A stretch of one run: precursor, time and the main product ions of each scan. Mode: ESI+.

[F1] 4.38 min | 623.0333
- medium, 5 to 25%: 558.0175 331.9545 475.9950 351.9602 289.9435
- tall, over 25%: 623.0305 540.0074 477.9915 393.9708 413.9730 455.9859

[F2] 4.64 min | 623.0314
- medium, 5 to 25%: 413.9762 455.9878 351.9580
- tall, over 25%: 623.0316 540.0070 477.9879 393.9704 475.9937 331.9551 289.9421

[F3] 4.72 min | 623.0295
- medium, 5 to 25%: 351.9613
- tall, over 25%: 623.0303 540.0059 477.9887 393.9708 558.0191 455.9867 475.9932 331.9564 413.9767

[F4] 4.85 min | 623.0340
- medium, 5 to 25%: 558.0201
- tall, over 25%: 623.0295 540.0054 477.9907 393.9710

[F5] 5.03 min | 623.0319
- medium, 5 to 25%: 289.9431
- tall, over 25%: 623.0314 540.0061 393.9706 477.9886 558.0172 413.9777 475.9931 351.9592 455.9871

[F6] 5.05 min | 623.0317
- tall, over 25%: 623.0316 540.0068 477.9894 475.9928 413.9761 393.9708 331.9537

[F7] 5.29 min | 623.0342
- tall, over 25%: 623.0303 540.0074 477.9880 455.9879 331.9541 558.0194 393.9716 475.9934

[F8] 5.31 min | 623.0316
- medium, 5 to 25%: 455.9879 415.9724 125.9909
- tall, over 25%: 623.0320 540.0077 393.9700 477.9899 558.0174 475.9952 331.9540

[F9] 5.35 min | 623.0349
- medium, 5 to 25%: 558.0153 475.9928 351.9615
- tall, over 25%: 623.0312 540.0051 393.9699 477.9905 331.9541 413.9767

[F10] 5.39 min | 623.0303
- tall, over 25%: 623.0305 540.0066 393.9706 477.9925 455.9859 331.9544 558.0167

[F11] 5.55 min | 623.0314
- tall, over 25%: 540.0064 623.0319 477.9865 455.9874 393.9693 413.9763 558.0176

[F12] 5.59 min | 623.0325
- tall, over 25%: 623.0314 540.0040 477.9924 331.9550 558.0195 455.9871 475.9966 413.9765

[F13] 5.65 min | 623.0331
- medium, 5 to 25%: 475.9933
- tall, over 25%: 623.0316 540.0049 477.9930 393.9694 331.9534

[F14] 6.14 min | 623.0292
- medium, 5 to 25%: 331.9529
- tall, over 25%: 623.0318 540.0071 393.9693 455.9861 477.9899 558.0124

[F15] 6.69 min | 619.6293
- tall, over 25%: 187.1063 110.0710 540.0047 619.6245 215.1007

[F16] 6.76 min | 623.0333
- medium, 5 to 25%: 331.9531
- tall, over 25%: 623.0296 540.0040 477.9889 393.9713 475.9963

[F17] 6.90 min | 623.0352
- medium, 5 to 25%: 455.9861
- tall, over 25%: 623.0313 540.0062 477.9888 393.9700 475.9928

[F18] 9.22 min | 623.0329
- tall, over 25%: 623.0303 540.0051 477.9894 393.9716 558.0128

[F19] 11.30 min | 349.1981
- medium, 5 to 25%: 257.1892 215.1784 91.0543 173.1320 119.0855 105.0705 131.0855 159.1174 117.0694 175.1474
- tall, over 25%: 349.1988

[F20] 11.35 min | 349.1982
- medium, 5 to 25%: 215.1781 105.0694 257.1903 145.1012 91.0539 93.0700 131.0847 133.1009
- tall, over 25%: 349.1980

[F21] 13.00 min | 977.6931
- short, up to 5%: 105.1100
- medium, 5 to 25%: 496.3401 483.3642 497.3432
- tall, over 25%: 104.1070 482.3606 977.6915 184.0733

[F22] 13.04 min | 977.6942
- short, up to 5%: 105.1102 497.3439
- medium, 5 to 25%: 496.3399 483.3632
- tall, over 25%: 104.1070 482.3602 977.6904 184.0729

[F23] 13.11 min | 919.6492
- medium, 5 to 25%: 483.3636
- tall, over 25%: 482.3594 104.1068

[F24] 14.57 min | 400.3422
- short, up to 5%: 86.0315 341.2657
- medium, 5 to 25%: 144.1017
- tall, over 25%: 85.0283 400.3396

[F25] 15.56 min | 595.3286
- medium, 5 to 25%: 577.3135 551.3004 552.3036 184.0714
- tall, over 25%: 595.3239

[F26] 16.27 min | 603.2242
- short, up to 5%: 529.1876 484.1883 483.2144 497.1960 471.2163 482.2094 520.2075 444.2296
- medium, 5 to 25%: 527.2084 500.2138 528.2085
- tall, over 25%: 603.2211 498.2044 499.2112

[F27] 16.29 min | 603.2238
- short, up to 5%: 483.2135 484.1866 497.1948 529.1855 482.2067 471.2177 520.2127 488.2217
- medium, 5 to 25%: 527.2072 500.2149 528.2090
- tall, over 25%: 603.2205 498.2037 499.2106

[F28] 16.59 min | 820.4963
- medium, 5 to 25%: 278.1827 802.4838 341.3048 617.4760 231.1740 196.0730 635.4858 803.4894 351.2171
- tall, over 25%: 277.1801 184.0732 820.4945 137.0596 249.1847

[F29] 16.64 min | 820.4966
- medium, 5 to 25%: 278.1822 802.4833 617.4764 341.3049 231.1741 196.0729 635.4836 803.4833 351.2159
- tall, over 25%: 277.1790 184.0727 820.4934 137.0593 249.1844

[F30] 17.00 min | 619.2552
- short, up to 5%: 527.2082 184.0736 513.1926
- medium, 5 to 25%: 587.2294 501.2296 531.2043 559.2379 515.2465
- tall, over 25%: 619.2549

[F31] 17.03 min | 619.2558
- short, up to 5%: 560.2388 532.2051 527.2051
- medium, 5 to 25%: 501.2265 587.2292 531.2043 559.2340 528.2117 184.0722 515.2440
- tall, over 25%: 619.2535

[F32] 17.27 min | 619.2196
- short, up to 5%: 460.2217 471.2150 601.2050
- medium, 5 to 25%: 470.2108 532.2055 487.2105 459.2174 486.2040 184.0725 514.2009 488.2170
- tall, over 25%: 619.2164 531.2035

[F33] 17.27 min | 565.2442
- medium, 5 to 25%: 503.2435 521.2532 452.2189 121.1010 420.2294 135.1175 145.0997 133.1009
- tall, over 25%: 565.2434

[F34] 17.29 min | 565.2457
- medium, 5 to 25%: 503.2447 547.2707 521.2533 121.1005 537.2486 145.1007 184.0736 119.0845 135.1178 107.0854
- tall, over 25%: 565.2452

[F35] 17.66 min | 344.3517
- tall, over 25%: 344.3514 74.0600

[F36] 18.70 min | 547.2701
- short, up to 5%: 517.2602 488.2200
- medium, 5 to 25%: 476.2207 516.2511 473.1994 487.2491 504.2542
- tall, over 25%: 547.2708

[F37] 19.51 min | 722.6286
- medium, 5 to 25%: 184.0734 461.4022 85.0284
- tall, over 25%: 722.6286 460.3997

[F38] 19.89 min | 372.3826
- medium, 5 to 25%: 74.0600
- tall, over 25%: 372.3827

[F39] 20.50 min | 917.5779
- short, up to 5%: 521.2545 608.2607 606.2479 566.2473
- medium, 5 to 25%: 639.2812 580.2648 607.2552 565.2463 640.2852 552.2733 503.2451 885.5501
- tall, over 25%: 917.5779 579.2611

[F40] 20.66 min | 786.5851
- short, up to 5%: 86.0964
- medium, 5 to 25%: 786.5865 104.1069 784.5822 185.0763 132.1012
- tall, over 25%: 184.0731

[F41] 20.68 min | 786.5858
- short, up to 5%: 86.0966
- medium, 5 to 25%: 104.1069 784.5822 185.0772 132.1014
- tall, over 25%: 184.0729 786.5875

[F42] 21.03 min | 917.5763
- short, up to 5%: 503.2442 521.2538 608.2568 553.2756 581.2713
- medium, 5 to 25%: 639.2817 580.2648 607.2553 565.2445 640.2847 552.2715 885.5512
- tall, over 25%: 917.5770 579.2606

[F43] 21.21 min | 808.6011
- short, up to 5%: 86.0962 185.0759 104.1072
- medium, 5 to 25%: 522.3774 236.1476 523.3791
- tall, over 25%: 184.0727 808.6041

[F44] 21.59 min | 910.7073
- short, up to 5%: 178.1055 105.1101
- medium, 5 to 25%: 132.1015
- tall, over 25%: 910.7117 104.1069

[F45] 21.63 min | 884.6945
- short, up to 5%: 105.1098 178.1068
- medium, 5 to 25%: 132.1020
- tall, over 25%: 884.6946 104.1069

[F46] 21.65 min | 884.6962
- short, up to 5%: 184.0722 178.1067
- medium, 5 to 25%: 132.1019
- tall, over 25%: 884.6951 104.1070

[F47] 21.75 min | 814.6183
- short, up to 5%: 259.2434 356.3526 104.1074 294.2804
- medium, 5 to 25%: 794.6509 795.6516 632.5927 277.2704 146.9817
- tall, over 25%: 814.6171 184.0732 276.2690

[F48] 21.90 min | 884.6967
- short, up to 5%: 184.0729 105.1108
- medium, 5 to 25%: 132.1015
- tall, over 25%: 884.6940 104.1070

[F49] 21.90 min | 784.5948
- short, up to 5%: 196.0727
- medium, 5 to 25%: 185.0765 782.5713 236.1496
- tall, over 25%: 184.0728 784.5995

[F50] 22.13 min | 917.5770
- medium, 5 to 25%: 639.2811 607.2545 552.2720 580.2650 565.2444 503.2443 640.2838 551.2646 885.5501 606.2487 521.2541 608.2578
- tall, over 25%: 917.5761 579.2598

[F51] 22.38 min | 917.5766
- medium, 5 to 25%: 552.2715 580.2644 565.2442 640.2844 551.2654 503.2441 521.2540 608.2578 606.2467 885.5507
- tall, over 25%: 917.5765 579.2601 639.2811 607.2542

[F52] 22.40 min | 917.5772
- medium, 5 to 25%: 580.2645 565.2440 640.2855 503.2433 551.2653 606.2469 521.2543 608.2590 553.2763
- tall, over 25%: 917.5773 579.2600 639.2815 607.2548 552.2721

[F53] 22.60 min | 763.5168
- short, up to 5%: 86.0966
- medium, 5 to 25%: 101.0709
- tall, over 25%: 184.0730

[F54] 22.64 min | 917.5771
- medium, 5 to 25%: 607.2535 580.2644 552.2728 565.2440 640.2834 503.2441 885.5495 608.2577 606.2466 521.2549 551.2650
- tall, over 25%: 917.5754 579.2601 639.2808

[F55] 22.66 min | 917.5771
- medium, 5 to 25%: 580.2646 565.2442 552.2729 503.2436 640.2853 521.2541 608.2589 551.2646 606.2483 885.5500
- tall, over 25%: 917.5768 579.2603 639.2814 607.2546

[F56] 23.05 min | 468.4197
- short, up to 5%: 95.0860
- medium, 5 to 25%: 97.1015 83.0855 81.0699
- tall, over 25%: 468.4189

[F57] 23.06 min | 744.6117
- short, up to 5%: 86.0962
- medium, 5 to 25%: 742.5708 461.4018 185.0766
- tall, over 25%: 184.0728 744.6119 460.3994

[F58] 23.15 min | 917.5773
- short, up to 5%: 551.2646
- medium, 5 to 25%: 639.2805 607.2553 580.2643 565.2443 552.2722 640.2843 503.2437 885.5514 608.2595 521.2538 606.2476
- tall, over 25%: 917.5764 579.2598

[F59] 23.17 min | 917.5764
- short, up to 5%: 566.2488
- medium, 5 to 25%: 639.2801 607.2540 565.2443 580.2643 552.2728 640.2834 503.2437 885.5513 606.2462 521.2532 608.2554
- tall, over 25%: 917.5759 579.2595

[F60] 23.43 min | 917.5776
- short, up to 5%: 566.2468
- medium, 5 to 25%: 639.2794 607.2535 580.2635 565.2440 552.2726 640.2845 885.5488 503.2435 521.2560 608.2574 606.2473
- tall, over 25%: 917.5757 579.2603

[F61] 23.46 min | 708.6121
- short, up to 5%: 109.1004
- medium, 5 to 25%: 144.1017 97.1011
- tall, over 25%: 708.6110 85.0283

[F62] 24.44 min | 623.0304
- tall, over 25%: 623.0298 540.0049 477.9872 393.9711 475.9937 415.9713 558.0160 331.9518

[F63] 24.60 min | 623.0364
- medium, 5 to 25%: 331.9550 455.9870 289.9443
- tall, over 25%: 623.0322 540.0056 477.9896 393.9701 475.9943 558.0175

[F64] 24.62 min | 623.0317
- medium, 5 to 25%: 455.9881 413.9774 415.9688 289.9421
- tall, over 25%: 623.0295 540.0051 393.9697 477.9890 475.9961 331.9514

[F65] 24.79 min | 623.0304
- medium, 5 to 25%: 413.9752 415.9757
- tall, over 25%: 623.0311 540.0076 393.9707 477.9885 475.9946 558.0171 331.9549 455.9898

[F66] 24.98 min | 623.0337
- medium, 5 to 25%: 331.9547 475.9929 351.9595
- tall, over 25%: 623.0297 540.0063 477.9869 393.9697 455.9849

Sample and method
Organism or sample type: Orbicella faveolata
Acquired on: impact II
Preparation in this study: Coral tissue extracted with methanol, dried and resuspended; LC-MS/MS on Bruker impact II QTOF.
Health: healthy (SCTLD absent)
Setting: ECA
Time: Winter
Material: coral tissue extract
Treatment: epoxy
Title: Orbicella faveolata Coral Study (NSU Summer and Fall samples)
Repository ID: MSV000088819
